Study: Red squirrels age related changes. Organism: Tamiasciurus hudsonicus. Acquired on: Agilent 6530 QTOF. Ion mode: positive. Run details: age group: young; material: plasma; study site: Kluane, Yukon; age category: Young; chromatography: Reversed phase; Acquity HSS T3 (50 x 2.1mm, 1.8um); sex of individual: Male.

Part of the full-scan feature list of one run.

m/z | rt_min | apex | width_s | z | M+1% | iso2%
913.695 | 27.19 | 3.6e3 | 21 | - | - | -
816.685 | 27.19 | 3.0e3 | 8 | - | - | -
893.742 | 27.25 | 3.1e3 | 12 | - | - | -
631.529 | 27.27 | 4.3e3 | 9 | 1 | 50 | -
897.716 | 27.28 | 3.1e3 | 37 | - | - | -
174.958 | 27.29 | 8.4e3 | 184 | - | - | -
827.705 | 27.29 | 5.2e3 | 42 | 1 | 62 | 27
891.739 | 27.29 | 3.2e3 | 17 | - | - | -
656.596 | 27.30 | 4.3e3 | 7 | 1 | 59 | 16
888.646 | 27.32 | 6.0e3 | 9 | - | - | -
866.701 | 27.33 | 1.9e4 | 12 | 1 | 56 | -
889.677 | 27.33 | 3.7e3 | 8 | 1 | 53 | -
453.334 | 27.33 | 3.4e3 | 56 | - | - | -
697.587 | 27.34 | 6.0e3 | 42 | 1 | 43 | -
868.719 | 27.36 | 4.3e3 | 8 | - | - | -
673.585 | 27.36 | 3.8e3 | 48 | - | - | -
865.724 | 27.38 | 1.9e4 | 31 | - | - | -
845.669 | 27.39 | 3.2e3 | 15 | 1 | 48 | -
895.729 | 27.40 | 3.3e3 | 50 | 1 | 74 | -
675.359 | 27.43 | 3.2e3 | 8 | 1 | 46 | -
864.647 | 27.44 | 2.1e4 | 8 | - | - | -
800.623 | 27.44 | 3.4e3 | 9 | - | - | -
922.604 | 27.44 | 3.1e3 | 8 | 1 | 57 | 56
834.679 | 27.45 | 7.4e3 | 8 | 1 | 56 | 21
440.809 | 27.45 | 6.2e3 | 9 | 2 | 60 | -
927.786 | 27.46 | 4.0e3 | 2 | 1 | 65 | -
654.640 | 27.47 | 1.2e4 | 8 | 1 | 48 | 14
917.724 | 27.48 | 3.4e3 | 50 | - | - | -
868.731 | 27.50 | 4.0e3 | 7 | - | - | -
141.959 | 27.50 | 1.5e4 | 187 | - | - | -
893.720 | 27.50 | 3.3e3 | 10 | - | - | -
758.581 | 27.50 | 3.1e3 | 29 | - | - | -
631.528 | 27.52 | 9.3e3 | 7 | 1 | 43 | -
632.531 | 27.52 | 4.7e3 | 4 | - | - | -
892.698 | 27.52 | 3.4e3 | 12 | - | - | -
604.603 | 27.59 | 1.9e4 | 7 | 1 | 44 | 12
695.692 | 27.59 | 5.3e3 | 9 | 1 | 54 | -
667.669 | 27.60 | 4.8e3 | 3 | 1 | 51 | -
868.693 | 27.61 | 1.2e4 | 11 | 1 | 63 | 23
890.677 | 27.63 | 3.5e3 | 13 | - | - | -
830.666 | 27.68 | 3.6e3 | 11 | 1 | 65 | -
167.068 | 27.68 | 3.0e3 | 35 | - | - | -
627.537 | 27.69 | 3.0e3 | 29 | 1 | 50 | -
719.565 | 27.70 | 3.6e3 | 9 | 1 | 51 | 50
915.709 | 27.71 | 8.1e3 | 73 | 1 | 65 | -
143.031 | 27.73 | 3.9e3 | 156 | - | - | -
672.581 | 27.76 | 1.2e4 | 49 | - | - | -
630.618 | 27.79 | 7.9e3 | 8 | 1 | 56 | 16
648.630 | 27.80 | 1.5e4 | 8 | 1 | 47 | 14
760.606 | 27.83 | 3.4e3 | 19 | 1 | 54 | 22
393.298 | 27.83 | 3.2e3 | 96 | - | - | -
954.773 | 27.87 | 5.3e3 | 87 | - | - | -
683.540 | 27.88 | 4.8e3 | 5 | 1 | 42 | 19
182.971 | 27.89 | 6.1e3 | 26 | - | - | -
657.545 | 27.89 | 4.6e3 | 9 | - | - | -
608.998 | 27.89 | 3.2e3 | 139 | - | - | -
926.817 | 27.94 | 1.4e4 | 67 | - | - | -
955.775 | 27.95 | 4.3e3 | 102 | - | - | -
913.762 | 27.95 | 3.5e3 | 6 | - | - | -
837.682 | 27.97 | 1.6e4 | 8 | 1 | 54 | 19
427.327 | 27.98 | 7.1e3 | 9 | 2 | 53 | -
914.790 | 27.98 | 3.0e3 | 7 | - | - | -
953.760 | 28.03 | 7.3e3 | 97 | - | - | -
619.528 | 28.04 | 6.4e3 | 7 | 1 | 46 | 13
927.816 | 28.05 | 9.7e3 | 69 | - | - | -
913.791 | 28.05 | 3.7e3 | 11 | - | - | -
182.973 | 28.07 | 5.7e3 | 55 | - | - | -
912.800 | 28.07 | 4.9e3 | 67 | - | - | -
305.018 | 28.10 | 3.0e3 | 7 | - | - | -
895.730 | 28.14 | 5.4e3 | 28 | 1 | 65 | 49
699.537 | 28.14 | 4.4e3 | 20 | 1 | 56 | -
670.603 | 28.14 | 3.1e3 | 9 | - | - | -
880.737 | 28.15 | 4.1e3 | 47 | - | - | -
881.758 | 28.15 | 1.0e4 | 77 | 1 | 63 | -
885.678 | 28.15 | 4.8e3 | 37 | 1 | 65 | -
624.631 | 28.21 | 8.7e3 | 8 | 1 | 45 | 14
158.012 | 28.21 | 3.2e3 | 123 | - | - | -
646.612 | 28.22 | 7.9e3 | 9 | 1 | 54 | -
143.031 | 28.27 | 4.0e3 | 64 | - | - | -
633.508 | 28.28 | 8.3e3 | 8 | 1 | 42 | 13
856.698 | 28.30 | 1.3e4 | 11 | 1 | 59 | 19
899.788 | 28.31 | 1.7e4 | 70 | - | - | -
915.739 | 28.31 | 3.5e3 | 13 | - | - | -
690.638 | 28.35 | 1.1e4 | 8 | 1 | 52 | 16
669.656 | 28.35 | 5.9e3 | 9 | 1 | 29 | -
701.550 | 28.35 | 4.9e3 | 20 | - | - | -
668.655 | 28.37 | 1.2e4 | 9 | - | - | -
672.595 | 28.42 | 5.3e3 | 7 | - | - | -
605.551 | 28.43 | 5.1e3 | 8 | 1 | 42 | 18
847.587 | 28.48 | 2.0e4 | 8 | 1 | 61 | 22
618.620 | 28.49 | 1.8e4 | 8 | 1 | 47 | 13
915.743 | 28.58 | 4.1e3 | 12 | - | - | -
844.681 | 28.59 | 1.3e4 | 12 | 1 | 58 | -
155.003 | 28.61 | 3.1e3 | 24 | - | - | -
158.999 | 28.62 | 3.2e3 | 185 | - | - | -
167.011 | 28.63 | 6.7e3 | 185 | 1 | 11 | -
167.068 | 28.63 | 3.1e3 | 24 | - | - | -
214.988 | 28.63 | 3.0e3 | 23 | 1 | 24 | -
305.020 | 28.64 | 3.1e3 | 20 | - | - | -
74.097 | 28.70 | 3.9e3 | 132 | - | - | -
